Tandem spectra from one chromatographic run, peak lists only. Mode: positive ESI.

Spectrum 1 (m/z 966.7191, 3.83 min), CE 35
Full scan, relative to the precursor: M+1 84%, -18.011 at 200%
mz: 107.085; int: 31
mz: 109.101; int: 43
mz: 133.086; int: 61
mz: 275.200; int: 54
mz: 291.196; int: 57
mz: 565.143; int: 55
mz: 601.446; int: 100
mz: 619.455; int: 63
mz: 657.441; int: 58

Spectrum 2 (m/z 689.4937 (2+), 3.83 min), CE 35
mz: 173.461; int: 3
mz: 184.073; int: 5
mz: 353.230; int: 4
mz: 409.257; int: 2
mz: 575.392; int: 2
mz: 691.510; int: 100

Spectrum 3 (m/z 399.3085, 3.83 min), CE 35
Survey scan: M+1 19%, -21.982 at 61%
mz: 121.844; int: 1
mz: 225.857; int: 1
mz: 232.207; int: 1
mz: 260.132; int: 1
mz: 326.935; int: 1
mz: 399.308; int: 100

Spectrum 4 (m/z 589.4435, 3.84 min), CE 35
mz: 84.868; int: 3
mz: 134.013; int: 3
mz: 238.892; int: 3
mz: 319.740; int: 3
mz: 335.219; int: 7
mz: 339.289; int: 3
mz: 407.189; int: 3
mz: 429.732; int: 3
mz: 431.114; int: 3
mz: 452.413; int: 3
mz: 520.444; int: 5
mz: 531.387; int: 4
mz: 549.944; int: 3
mz: 589.436; int: 100

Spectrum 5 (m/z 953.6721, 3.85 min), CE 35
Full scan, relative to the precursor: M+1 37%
mz: 105.962; int: 1
mz: 105.966; int: 2
mz: 109.101; int: 1
mz: 133.086; int: 1
mz: 177.112; int: 1
mz: 425.174; int: 1
mz: 486.958; int: 1
mz: 627.459; int: 1
mz: 645.977; int: 1
mz: 732.848; int: 1
mz: 907.507; int: 1
mz: 953.673; int: 100

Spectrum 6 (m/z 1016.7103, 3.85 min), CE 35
mz: 113.083; int: 30
mz: 341.237; int: 29
mz: 363.267; int: 25
mz: 403.056; int: 24
mz: 591.875; int: 27
mz: 673.504; int: 75
mz: 687.482; int: 83
mz: 735.468; int: 100
mz: 798.018; int: 27
mz: 814.595; int: 26
mz: 929.633; int: 41
mz: 955.083; int: 24
mz: 974.858; int: 25
mz: 999.715; int: 36

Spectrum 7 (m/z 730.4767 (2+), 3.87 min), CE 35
mz: 133.085; int: 2
mz: 173.454; int: 1
mz: 173.463; int: 4
mz: 177.111; int: 1
mz: 227.127; int: 1
mz: 397.258; int: 1
mz: 439.268; int: 1
mz: 493.386; int: 2
mz: 668.492; int: 1
mz: 695.506; int: 1
mz: 713.566; int: 3
mz: 730.476; int: 100
mz: 1437.956; int: 14
mz: 1438.958; int: 5

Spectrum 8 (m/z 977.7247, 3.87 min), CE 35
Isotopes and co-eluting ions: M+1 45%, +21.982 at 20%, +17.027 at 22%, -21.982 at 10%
mz: 353.230; int: 5
mz: 647.486; int: 12
mz: 721.486; int: 11
mz: 977.724; int: 100

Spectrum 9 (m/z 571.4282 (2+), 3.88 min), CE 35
mz: 133.086; int: 2
mz: 147.359; int: 4
mz: 173.456; int: 5
mz: 173.465; int: 4
mz: 215.065; int: 3
mz: 233.076; int: 13
mz: 289.102; int: 9
mz: 307.113; int: 2
mz: 317.209; int: 2
mz: 520.443; int: 5
mz: 538.421; int: 2
mz: 573.311; int: 3
mz: 573.372; int: 100
mz: 573.416; int: 67

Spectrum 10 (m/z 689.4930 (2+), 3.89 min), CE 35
mz: 173.461; int: 5
mz: 353.230; int: 2
mz: 691.511; int: 100

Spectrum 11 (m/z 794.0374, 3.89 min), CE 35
mz: 86.096; int: 6
mz: 89.060; int: 4
mz: 95.085; int: 2
mz: 133.086; int: 4
mz: 146.982; int: 4
mz: 177.112; int: 3
mz: 184.073; int: 25
mz: 227.200; int: 4
mz: 228.204; int: 2
mz: 444.760; int: 2
mz: 611.465; int: 100
mz: 735.457; int: 78
mz: 760.483; int: 3

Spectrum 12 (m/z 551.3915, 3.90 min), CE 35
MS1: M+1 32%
mz: 89.059; int: 2
mz: 100.913; int: 1
mz: 173.863; int: 1
mz: 293.921; int: 1
mz: 324.184; int: 1
mz: 533.419; int: 2
mz: 551.391; int: 100

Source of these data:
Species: Homo sapiens
Instrument: Obitrap ID-X Tribrid
This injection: clinical group: deceased body donor; method: reversed-phase C18, positive ESI, lipidomics; material: tibial bone; time: 2-10 days (fresh, pre-placement); decomposition stage: Fresh
Title: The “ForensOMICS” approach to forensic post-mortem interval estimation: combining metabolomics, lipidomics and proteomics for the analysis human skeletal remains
